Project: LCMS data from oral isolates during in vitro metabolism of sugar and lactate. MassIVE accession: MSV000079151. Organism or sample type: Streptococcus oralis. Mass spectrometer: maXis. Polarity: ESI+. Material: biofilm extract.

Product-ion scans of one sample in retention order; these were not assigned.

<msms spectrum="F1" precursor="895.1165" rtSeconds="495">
<productMz>101.9734 139.1338 140.1434 161.1139 274.0883 275.0948 276.0891 279.1411 294.1098 296.9941 338.8767 616.1652 644.0153 644.0549 794.2235 799.0656 805.1190 892.1649</productMz>
<h>97 405 194 104 999 241 196 99 71 91 107 128 142 84 81 83 73 76</h>
</msms>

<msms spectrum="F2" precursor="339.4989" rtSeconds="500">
<productMz>117.0664 129.0712 135.0006 162.9684 227.0993 228.8843 229.1253 267.0162 288.1538 294.1610 301.2138 302.2198 308.8991 316.8901 321.2199 337.1035 337.2009 337.2419</productMz>
<h>82 77 84 92 101 92 71 73 70 100 90 71 85 74 84 999 93 68</h>
</msms>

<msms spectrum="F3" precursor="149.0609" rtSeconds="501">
<productMz>93.0687 105.0320 108.0792 109.9744 120.0796 122.0912 130.0112 134.0967 134.9913 135.1042 136.1066 149.0585</productMz>
<h>21 55 20 23 50 22 27 384 21 999 50 65</h>
</msms>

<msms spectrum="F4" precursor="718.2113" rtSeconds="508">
<productMz>559.1365 559.9619 571.1788 572.1622 573.1627 630.1837 631.1614 632.1687 633.1680 642.4042 650.1754 658.1869 659.1910 660.1966 674.1824 675.1932 716.2237 718.2086</productMz>
<h>147 123 128 159 151 144 160 842 245 136 160 999 555 280 142 189 195 474</h>
</msms>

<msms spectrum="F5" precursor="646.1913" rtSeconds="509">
<productMz>160.0773 179.0076 344.1395 447.0676 449.2315 524.2090 553.1976 566.2145 572.1542 581.2368 598.2433 602.0201 604.1650 614.2529 631.1577 644.0086 644.1018 646.1886</productMz>
<h>32 33 35 36 35 33 39 32 33 121 33 37 58 41 79 999 33 178</h>
</msms>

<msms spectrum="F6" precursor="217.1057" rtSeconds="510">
<productMz>133.9735 135.0121 137.0059 142.8129 151.9396 156.8008 193.0275 215.0161 215.0861 217.1039</productMz>
<h>71 105 77 106 71 60 103 59 100 999</h>
</msms>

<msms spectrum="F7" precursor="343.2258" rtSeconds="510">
<productMz>105.0327 144.9998 161.8549 163.0751 166.9198 212.9549 229.0831 230.0782 244.8773 256.8995 298.8800 322.9522 341.2117 343.2249</productMz>
<h>99 87 50 64 64 82 57 74 60 122 67 38 125 999</h>
</msms>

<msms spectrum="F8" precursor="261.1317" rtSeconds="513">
<productMz>118.9517 176.9686 180.9460 183.0375 184.9433 194.1157 202.1099 215.9860 216.0855 218.9384 220.9366 228.1142 239.1497 241.1111 242.9626 259.1612 259.2845 261.1298</productMz>
<h>74 51 76 65 54 55 78 54 56 65 78 96 40 61 63 138 71 999</h>
</msms>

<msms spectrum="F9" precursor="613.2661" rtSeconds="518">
<productMz>139.1363 226.9525 239.8890 249.0149 312.3296 313.0440 324.8650 431.1545 498.1459 499.1493 499.1809 544.1546 555.1545 556.1683 557.1630 558.1618 566.5797 573.8650</productMz>
<h>65 64 75 77 62 74 64 64 127 89 72 69 221 82 999 400 63 67</h>
</msms>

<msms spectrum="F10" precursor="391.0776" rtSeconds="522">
<productMz>100.9750 103.9889 115.9215 255.0683 256.0832 307.1281 311.9508 318.0992 318.9837 339.0195 339.0891 342.6606 348.9911 349.0141 350.0049 355.9462 362.0019 389.1739</productMz>
<h>719 746 746 919 946 786 986 733 932 999 799 919 786 986 866 826 746 719</h>
</msms>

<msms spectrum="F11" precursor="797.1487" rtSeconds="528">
<productMz>351.1937 391.8951 424.9163 463.0724 473.1264 518.1300 543.1447 591.1573 615.1581 617.1432 618.1508 630.1603 634.1533 646.1243 695.7090 732.1368 757.9005 795.1628</productMz>
<h>145 152 164 154 245 188 188 173 202 999 520 175 148 211 193 159 148 159</h>
</msms>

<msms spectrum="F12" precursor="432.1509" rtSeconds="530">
<productMz>141.0418 204.0895 211.1088 269.1384 288.0625 295.1878 298.1439 299.1449 311.2118 331.1543 341.2143 384.8964 393.0305 405.9058 408.9950 409.2003 410.1338 430.1918</productMz>
<h>676 660 830 768 753 937 738 891 630 630 876 830 999 738 799 753 691 722</h>
</msms>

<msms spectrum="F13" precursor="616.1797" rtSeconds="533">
<productMz>226.9523 264.8967 292.9300 323.1058 327.2220 351.9511 357.2352 371.9713 387.1697 475.0503 498.1330 499.1574 544.1477 555.1612 557.1659 558.1653 614.1783 616.1729</productMz>
<h>58 60 58 56 54 58 59 61 61 58 63 90 58 92 527 325 58 999</h>
</msms>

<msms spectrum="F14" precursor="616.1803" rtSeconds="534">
<productMz>189.1101 262.9247 267.1235 304.0805 373.9200 443.9298 448.1961 498.1479 505.1655 543.1515 557.1619 557.3794 558.1610 559.1623 575.4103 614.0431 614.1817 616.1724</productMz>
<h>80 65 69 96 67 65 81 115 65 95 575 88 300 136 82 75 139 999</h>
</msms>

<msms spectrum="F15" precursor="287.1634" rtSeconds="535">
<productMz>95.0859 112.1219 135.0815 145.1028 148.1271 173.0928 183.1155 211.8961 220.9039 229.1523 230.1536 239.0819 243.2232 259.2267 262.9666 266.0577 270.2192 287.1614</productMz>
<h>105 98 79 88 102 81 79 86 86 102 86 88 83 83 93 104 116 999</h>
</msms>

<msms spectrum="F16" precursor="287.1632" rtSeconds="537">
<productMz>117.0707 130.0452 149.9834 170.0792 171.0799 172.0888 173.0980 174.0052 185.1056 185.1327 187.1202 195.0594 205.0345 206.9940 248.9393 250.2630 260.1503 287.1614</productMz>
<h>122 101 101 142 195 133 115 117 142 135 113 110 97 103 101 128 108 999</h>
</msms>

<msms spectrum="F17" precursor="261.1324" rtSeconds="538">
<productMz>130.9728 139.0047 155.0165 160.9876 162.9378 178.9809 181.9378 199.9934 201.0333 203.1467 245.9621 259.2779 261.1299</productMz>
<h>80 73 52 73 89 53 34 62 55 83 93 63 999</h>
</msms>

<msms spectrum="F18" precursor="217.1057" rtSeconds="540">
<productMz>135.9317 163.0826 177.0240 193.0053 198.0617 217.1034</productMz>
<h>67 109 78 97 106 999</h>
</msms>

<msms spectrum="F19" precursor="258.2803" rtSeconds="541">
<productMz>101.9492 121.1014 142.9699 163.1487 167.1436 169.0141 178.9943 189.0389 197.1749 202.0136 219.1563 232.9366 234.9304 236.9419 250.9373 256.2329 256.2637 258.2790</productMz>
<h>279 245 186 191 191 250 284 220 392 250 284 196 240 215 211 264 181 999</h>
</msms>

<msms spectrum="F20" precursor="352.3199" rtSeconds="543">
<productMz>165.9621 184.0723 203.1354 221.1821 246.9996 262.0928 304.1430 307.1108 308.9918 312.9206 313.1741 327.9606 331.1942 331.3065 333.2837 335.3149 342.1783 352.3164</productMz>
<h>56 54 77 66 57 89 81 69 81 61 116 71 81 64 162 92 64 999</h>
</msms>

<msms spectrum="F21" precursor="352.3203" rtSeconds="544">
<productMz>69.9173 128.9852 178.9943 193.1657 199.1837 247.0871 251.2117 267.0617 287.9376 298.9419 314.2280 319.2966 328.0723 332.2889 333.2784 334.1234 350.1465 352.3170</productMz>
<h>65 69 61 58 77 59 61 57 59 50 53 63 56 56 67 56 62 999</h>
</msms>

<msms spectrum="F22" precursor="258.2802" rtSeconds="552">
<productMz>123.1137 135.0029 136.0014 140.1381 161.0104 167.1385 176.9527 187.1666 189.0609 196.0893 217.1957 218.9325 230.2443 231.9112 240.2312 243.1922 246.1340</productMz>
<h>583 680 583 680 597 610 721 901 971 874 375 597 680 472 999 832 874</h>
</msms>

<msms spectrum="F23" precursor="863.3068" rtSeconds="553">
<productMz>107.9676 242.2839 243.2848 390.3091 408.8624 455.7698 468.1744 479.9910 483.7962 540.0044 541.0052 566.8400 622.0272 622.1295 623.0311 691.7989 783.8091 861.1012</productMz>
<h>46 416 107 40 52 60 42 53 50 80 42 64 999 55 228 41 50 43</h>
</msms>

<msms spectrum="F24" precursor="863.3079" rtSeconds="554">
<productMz>162.0524 217.1076 239.1523 240.1170 242.2839 243.2850 342.1966 378.9938 504.9687 552.7796 565.2204 586.9633 622.0288 622.1823 623.0341 624.0344 644.0079 738.8726</productMz>
<h>68 68 68 84 746 303 78 68 88 70 70 82 999 78 161 138 101 70</h>
</msms>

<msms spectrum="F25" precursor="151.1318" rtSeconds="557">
<productMz>106.0673 107.0734 120.0816 121.0840 122.0984 134.0958 135.1043 136.1076 151.1308</productMz>
<h>20 35 160 50 20 423 999 158 201</h>
</msms>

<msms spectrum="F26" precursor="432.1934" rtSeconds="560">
<productMz>161.0735 163.1296 283.1321 284.1276 289.0262 312.8995 314.1284 327.1467 329.1513 345.1483 355.1422 357.1452 372.1633 393.2635 406.2228 414.1672 415.1886 432.1915</productMz>
<h>145 141 186 136 134 148 139 159 218 159 168 191 195 136 157 139 139 999</h>
</msms>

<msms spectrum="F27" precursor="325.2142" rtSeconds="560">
<productMz>97.1012 100.0751 148.8960 153.0850 211.1379 214.0192 247.2530 250.0240 268.2959 274.9872 278.1014 285.1718 285.2775 300.9135 310.3091 311.3174 323.2778 325.2118</productMz>
<h>109 138 116 116 120 118 111 169 120 127 113 120 125 118 999 129 116 258</h>
</msms>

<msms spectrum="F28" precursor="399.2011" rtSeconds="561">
<productMz>128.0242 163.0446 165.9775 194.0103 225.0586 248.0736 249.0745 262.0026 287.9512 309.2070 349.9828 366.9870 368.9913 376.9974 378.0039 384.0085 384.1411 399.1983</productMz>
<h>162 132 114 105 99 106 126 119 110 114 117 128 133 115 119 108 128 999</h>
</msms>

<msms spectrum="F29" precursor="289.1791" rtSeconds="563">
<productMz>107.0822 111.0120 133.1018 168.1227 171.0747 178.9969 185.0894 202.0560 227.0243 247.0620 258.9447 269.1824 270.1910 274.1361 279.1410 282.0212 287.3116 289.1762</productMz>
<h>66 85 65 58 67 82 58 62 58 77 58 93 165 80 86 80 80 999</h>
</msms>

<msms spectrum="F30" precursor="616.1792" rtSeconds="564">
<productMz>263.1828 418.0236 449.0559 486.8167 498.1671 501.0853 512.1539 516.9799 517.0161 533.9639 557.1592 558.1672 559.1727 582.4396 585.0649 598.1393 613.3281 616.1710</productMz>
<h>144 190 132 130 175 185 135 125 127 135 682 185 185 135 130 142 118 999</h>
</msms>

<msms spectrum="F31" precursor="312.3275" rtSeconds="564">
<productMz>107.9696 170.9263 174.9278 177.0267 187.1093 204.0866 220.9778 237.0644 253.9380 268.2990 273.1814 275.9250 278.9449 294.3282 310.1419 310.1769 310.2260 312.3242</productMz>
<h>88 81 69 107 111 58 127 70 123 91 81 62 97 90 88 74 93 999</h>
</msms>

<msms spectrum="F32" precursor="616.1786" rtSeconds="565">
<productMz>185.1327 283.9966 284.1676 294.2352 343.2195 344.2209 345.2291 346.8658 412.1605 495.0581 546.8251 557.1614 557.3746 558.1636 559.1755 570.1470 614.1909 616.1741</productMz>
<h>108 87 78 94 529 77 132 88 85 99 81 427 78 399 104 94 148 999</h>
</msms>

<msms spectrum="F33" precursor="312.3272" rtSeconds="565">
<productMz>116.0501 149.0562 152.9002 175.9374 214.9255 226.1256 241.8872 242.9252 243.1238 249.9231 254.8903 258.9191 281.0529 283.9798 292.2525 294.1800 300.0887 312.3250</productMz>
<h>92 103 93 77 90 55 55 63 76 57 73 66 87 46 69 95 106 999</h>
</msms>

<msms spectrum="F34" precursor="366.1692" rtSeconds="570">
<productMz>100.9990 130.1572 143.1178 144.1287 165.9828 194.0090 195.0112 196.0057 198.8804 199.1796 200.1830 214.9518 237.0152 239.0104 292.9981 325.2156 348.2906 366.1638</productMz>
<h>59 188 135 51 55 191 51 52 53 999 359 51 336 62 50 85 52 221</h>
</msms>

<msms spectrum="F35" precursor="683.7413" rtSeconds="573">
<productMz>102.0639 120.0482 133.0882 175.0544 175.0939 251.8052 255.2084 365.1359 366.1319 504.7857 609.2839 635.3170 644.0068 652.4056 654.3641 677.8365 681.4008 683.7337</productMz>
<h>129 123 117 133 125 137 115 999 153 125 121 125 169 121 131 205 227 476</h>
</msms>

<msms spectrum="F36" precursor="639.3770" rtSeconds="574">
<productMz>124.0850 177.1142 209.1185 247.2030 265.1627 287.1717 317.2432 322.1802 333.7163 365.1389 381.1669 408.2109 420.9996 444.1060 526.8510 585.6385 601.3517 639.3686</productMz>
<h>192 175 204 181 181 195 175 192 198 999 167 187 201 187 178 195 218 705</h>
</msms>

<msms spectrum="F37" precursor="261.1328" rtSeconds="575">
<productMz>101.9513 122.0736 148.1198 166.9429 178.9038 180.9513 203.1353 205.1542 216.0211 219.1092 224.9779 247.1246 255.9368 259.1621 259.2818 261.1315</productMz>
<h>57 51 60 36 42 60 27 44 25 45 54 48 40 36 157 999</h>
</msms>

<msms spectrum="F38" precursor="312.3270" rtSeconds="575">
<productMz>101.0610 141.0087 157.1174 172.9305 176.9341 184.2132 211.9772 219.8640 229.9876 233.9066 243.9283 247.0120 273.1321 287.0164 295.2201 295.3056 310.3173 312.3257</productMz>
<h>137 96 116 96 79 133 94 94 75 104 79 88 77 137 82 104 90 999</h>
</msms>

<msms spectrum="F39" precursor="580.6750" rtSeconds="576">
<productMz>127.1497 171.0747 177.1062 199.1247 210.1124 243.1580 270.1440 350.2098 365.1351 367.1318 451.1672 451.2348 537.3173 539.9092 548.2969 551.3113 578.6666 578.9918</productMz>
<h>390 396 408 414 439 463 432 402 999 365 420 505 390 396 408 408 444 432</h>
</msms>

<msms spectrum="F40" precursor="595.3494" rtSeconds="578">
<productMz>121.0664 133.0954 177.1089 216.1060 221.1378 305.2444 311.2035 371.1430 410.8891 464.9032 510.1700 533.2977 534.9766 542.3067 551.2988 566.3340 593.6740 595.3440</productMz>
<h>251 142 162 128 130 128 119 119 134 123 119 125 162 179 128 132 238 999</h>
</msms>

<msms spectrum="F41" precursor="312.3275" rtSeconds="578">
<productMz>165.0712 202.9001 218.0324 223.0954 225.0751 225.9462 229.0892 259.8712 260.9150 268.2959 270.0951 282.1151 285.1483 291.9568 293.9564 294.3352 310.3104 312.3246</productMz>
<h>92 143 97 157 126 86 162 99 143 132 118 118 122 103 122 143 107 999</h>
</msms>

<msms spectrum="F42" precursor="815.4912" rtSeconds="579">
<productMz>184.0729 302.9365 365.1326 366.1450 367.1396 375.7234 398.8917 470.1747 551.8211 622.8828 728.4370 740.9680 749.9554 750.4406 791.9258 813.4722 813.6554 815.4833</productMz>
<h>139 133 139 148 105 171 118 122 128 109 137 128 137 139 133 115 173 999</h>
</msms>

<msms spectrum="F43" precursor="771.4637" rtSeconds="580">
<productMz>131.0708 133.0833 177.1163 178.1141 235.1319 243.1537 336.2624 365.1367 470.1401 625.0751 641.3911 644.0074 666.9784 668.8918 684.6774 769.4667 769.7925 771.4589</productMz>
<h>124 102 115 122 98 129 107 115 95 96 98 108 96 102 98 107 115 999</h>
</msms>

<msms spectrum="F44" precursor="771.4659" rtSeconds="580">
<productMz>133.0835 134.0864 147.0796 165.0916 175.0991 243.1612 291.2372 309.1935 309.7006 312.9453 365.1343 369.2131 527.9843 768.4563 768.5172 769.0140 769.4780 771.4587</productMz>
<h>202 161 149 122 122 149 136 130 130 138 299 126 149 124 169 252 250 999</h>
</msms>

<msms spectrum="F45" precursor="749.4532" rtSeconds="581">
<productMz>196.1005 199.1219 243.1550 265.1691 287.1716 326.8659 365.1313 374.7210 404.2903 475.0983 538.3513 683.0328 705.9405 706.0254 734.8458 746.9631 747.4620 749.4478</productMz>
<h>75 85 95 80 78 89 78 82 76 79 74 80 81 78 76 112 209 999</h>
</msms>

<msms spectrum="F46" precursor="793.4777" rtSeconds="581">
<productMz>133.0858 265.1593 321.9194 342.4066 366.1449 368.8919 454.2076 471.0338 521.9652 607.9139 610.7239 644.0196 680.7254 698.4311 704.9153 750.9531 763.0157 793.4664</productMz>
<h>224 221 269 200 179 179 179 189 227 179 179 203 210 203 200 186 248 999</h>
</msms>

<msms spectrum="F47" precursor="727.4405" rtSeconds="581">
<productMz>134.0887 175.0948 205.9418 263.1539 265.1561 291.2329 365.1367 366.1411 384.1645 388.1900 388.2799 397.7517 606.4133 683.8965 723.4818 724.4195 724.4661 727.4317</productMz>
<h>91 164 112 103 93 92 137 89 81 80 285 99 88 93 135 84 99 999</h>
</msms>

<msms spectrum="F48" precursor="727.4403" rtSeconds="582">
<productMz>177.1116 221.1349 226.9585 243.1519 254.1507 265.1602 287.1717 288.1844 382.1103 388.2813 389.2860 481.3830 626.4343 648.8673 668.4802 724.9399 725.9255 727.4351</productMz>
<h>75 55 44 44 47 47 48 60 53 115 50 45 45 43 53 75 51 999</h>
</msms>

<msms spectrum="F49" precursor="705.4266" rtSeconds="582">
<productMz>133.0863 365.1358 365.9783 366.1372 644.0015 705.4191</productMz>
<h>23 999 20 286 31 214</h>
</msms>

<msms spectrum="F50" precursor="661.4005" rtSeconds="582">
<productMz>133.0974 172.1124 177.1082 179.1062 203.1128 259.1595 365.1368 366.1468 432.7179 475.5020 525.0527 595.2716 608.0613 617.1742 629.6512 640.0562 659.1890 661.3948</productMz>
<h>106 97 113 124 118 140 467 108 118 98 129 98 114 153 103 135 118 999</h>
</msms>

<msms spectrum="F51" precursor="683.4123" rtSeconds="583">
<productMz>127.1610 155.0984 221.1394 234.1443 265.1627 287.1751 325.2095 341.2095 342.2098 365.1337 366.1391 394.3221 412.9048 573.3026 641.3358 644.0015 681.4203 683.4073</productMz>
<h>65 57 78 63 60 59 58 270 158 329 108 114 62 56 59 66 86 999</h>
</msms>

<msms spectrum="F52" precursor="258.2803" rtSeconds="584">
<productMz>116.9761 192.9529 205.0489 215.1066 222.9736 240.2683 245.0923 245.1453 250.9407 256.2618 256.3006 258.2786</productMz>
<h>154 126 98 113 101 143 94 135 86 88 225 999</h>
</msms>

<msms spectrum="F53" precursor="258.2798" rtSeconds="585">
<productMz>126.9658 135.0815 149.0538 153.9554 156.8905 162.0424 179.1941 194.9873 211.1494 211.9512 212.9317 218.9915 239.2267 251.1645 256.2554 256.3003 258.2785</productMz>
<h>110 96 96 69 79 80 51 51 45 102 90 126 77 53 116 785 999</h>
</msms>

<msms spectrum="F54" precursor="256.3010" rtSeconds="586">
<productMz>145.0981 164.9663 171.1139 172.1124 177.9176 180.1011 194.9373 195.8720 198.0870 201.0164 213.1060 215.2029 219.9379 228.1473 230.9485 232.9246 238.2273 256.2993</productMz>
<h>95 56 83 89 65 79 65 73 98 85 76 74 65 70 73 67 56 999</h>
</msms>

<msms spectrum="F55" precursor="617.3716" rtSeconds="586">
<productMz>102.0679 177.1153 199.1219 222.1363 232.9216 267.9342 279.1911 289.9404 309.6902 315.1016 413.9567 457.9946 540.0014 557.1628 573.3548 576.8292 614.8926 617.3652</productMz>
<h>92 81 152 80 81 85 88 81 150 120 117 81 135 136 92 81 80 999</h>
</msms>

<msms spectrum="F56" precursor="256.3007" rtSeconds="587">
<productMz>133.0446 139.0565 168.0996 172.1673 217.0784 225.1124 231.9325 237.1902 237.2270 256.2991</productMz>
<h>87 91 107 66 66 88 75 56 98 999</h>
</msms>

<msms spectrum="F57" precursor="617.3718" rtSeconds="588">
<productMz>165.1300 167.9551 195.1430 203.9901 263.9294 270.9822 327.2238 413.9838 415.9750 475.9915 501.9415 539.9983 557.1656 558.0141 614.1739 614.3591 615.1783 617.3667</productMz>
<h>67 70 88 68 67 82 68 83 95 77 77 162 135 83 97 71 159 999</h>
</msms>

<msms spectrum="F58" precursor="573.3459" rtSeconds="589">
<productMz>133.0836 192.9861 239.1006 294.0793 469.8872 477.0048 501.7454 507.9879 510.7687 511.1596 528.5334 529.8203 531.8373 551.3118 551.6624 562.8246 571.4361 573.3438</productMz>
<h>147 167 125 140 145 136 162 136 158 134 162 121 154 228 138 119 116 999</h>
</msms>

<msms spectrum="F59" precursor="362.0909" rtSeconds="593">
<productMz>101.9534 111.0086 116.0496 117.0579 127.0331 156.9920 157.9943 158.0228 160.8867 172.1166 189.9798 228.0840 243.0000 301.1394 303.2311 319.1582 354.8173 362.0876</productMz>
<h>61 62 130 58 65 135 58 56 57 305 77 153 59 205 68 67 63 999</h>
</msms>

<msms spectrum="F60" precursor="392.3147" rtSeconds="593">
<productMz>100.9711 168.0377 179.0024 245.2294 301.1553 314.2741 326.8913 347.1665 349.0123 350.8882 351.0038 358.0109 373.2548 381.2174 381.2719 381.9989 390.2953 392.3118</productMz>
<h>86 93 101 86 118 91 91 104 86 88 88 96 101 115 94 96 115 999</h>
</msms>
